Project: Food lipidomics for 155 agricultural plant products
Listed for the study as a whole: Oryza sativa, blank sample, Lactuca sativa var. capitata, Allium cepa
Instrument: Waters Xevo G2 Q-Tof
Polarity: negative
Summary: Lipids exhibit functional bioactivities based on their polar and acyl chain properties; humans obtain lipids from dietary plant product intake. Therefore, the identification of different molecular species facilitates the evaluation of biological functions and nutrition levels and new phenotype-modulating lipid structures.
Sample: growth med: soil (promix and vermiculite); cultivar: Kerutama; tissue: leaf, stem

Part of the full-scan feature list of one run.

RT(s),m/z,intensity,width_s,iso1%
438,1450.9804,7.0e2,3,-
438,672.4652,3.7e2,6,-
438,767.4123,3.6e2,2,-
438,1470.9671,2.8e2,3,-
439,1423.9756,3.9e2,2,-
439,993.8158,2.4e2,2,-
439,938.5390,5.0e2,2,-
439,1426.0265,2.1e2,2,-
439,695.4693,7.5e2,4,-
439,1451.9740,4.0e2,2,-
439,110.0317,3.3e2,3,-
439,802.5624,2.6e2,2,-
439,1545.9396,2.1e2,3,-
439,694.4498,4.3e2,1,-
440,724.6888,2.9e2,4,-
440,124.0516,2.8e2,2,-
440,127.0519,2.5e2,2,-
440,613.4839,4.7e2,4,-
440,697.4866,4.5e2,2,-
440,589.4762,3.6e2,3,-
440,142.8818,4.7e2,1,-
440,106.0378,2.7e2,2,-
440,157.9327,2.2e2,2,-
440,221.8449,3.5e2,3,-
441,1089.8876,4.6e2,2,-
441,231.9330,3.2e2,2,-
441,725.6930,1.9e2,4,-
441,1451.0081,6.1e2,2,-
441,673.4671,2.4e2,3,-
441,670.4510,3.4e2,6,-
441,187.9435,2.4e2,1,-
441,320.7140,4.0e2,7,-
441,134.0363,2.7e2,2,-
442,1446.9607,6.0e2,2,-
442,802.5535,2.4e2,2,-
442,136.0490,1.9e2,2,-
442,507.5243,3.2e2,2,-
442,1444.9474,2.8e2,1,-
442,953.5236,2.3e2,2,-
442,1088.8465,2.3e2,3,-
442,219.8486,6.3e2,2,-
442,160.8401,3.6e2,2,-
442,939.5330,3.1e2,2,-
443,1470.9211,3.8e2,2,-
443,1424.9666,4.3e2,5,-
443,723.4752,2.7e2,2,-
443,826.5581,2.4e2,4,-
444,673.4847,4.4e2,2,-
444,1469.9531,2.3e2,4,-
444,148.0532,3.1e2,1,-
444,195.8120,7.8e2,2,-
444,1471.9804,2.0e2,2,-
444,138.0204,2.3e2,2,-
445,221.8423,4.0e2,2,-
445,947.7759,2.6e2,3,-
445,257.8201,3.0e2,5,-
445,162.8394,2.5e2,2,-
445,226.8969,2.2e2,2,-
445,324.7098,2.0e2,1,-
445,137.0301,2.5e2,2,-
445,695.4724,7.2e2,2,-
445,182.8369,2.9e2,1,-
445,952.5224,2.4e2,3,-
446,937.5508,6.0e2,3,-
446,219.8436,3.8e2,3,-
446,219.8464,5.7e2,2,-
446,611.5361,5.5e2,2,-
446,671.5919,4.3e2,2,-
446,631.6081,3.8e2,6,-
446,819.5365,2.7e2,1,-
447,255.8195,2.5e2,3,-
447,939.5427,4.2e2,2,-
447,1423.9738,3.9e2,6,-
447,159.9729,2.6e2,3,-
447,134.8963,2.1e2,2,-
447,870.6286,5.7e2,2,-
447,199.8039,5.4e2,6,-
447,1452.0095,4.8e2,5,-
447,1425.9876,2.3e2,3,-
447,144.8818,4.4e2,6,-
447,257.8223,3.2e2,3,-
448,975.8200,3.5e2,2,-
448,1469.9586,3.0e2,4,-
448,1424.9599,3.8e2,5,-
448,322.7105,3.5e2,2,-
448,842.5850,3.0e2,5,-
448,150.0659,2.4e2,2,-
448,221.8419,2.3e2,2,-
449,693.4511,6.4e2,3,36
449,142.8802,3.7e2,2,-
449,696.4733,3.4e2,2,-
449,723.9806,4.1e2,2,-
449,955.7661,3.9e2,5,-
449,842.6043,2.7e2,4,-
449,255.8246,2.0e2,4,-
449,946.7873,4.5e2,2,-
449,857.6083,2.1e2,3,-
450,219.8415,6.7e2,3,-
450,673.4855,2.3e2,2,-
450,221.8445,2.5e2,2,-
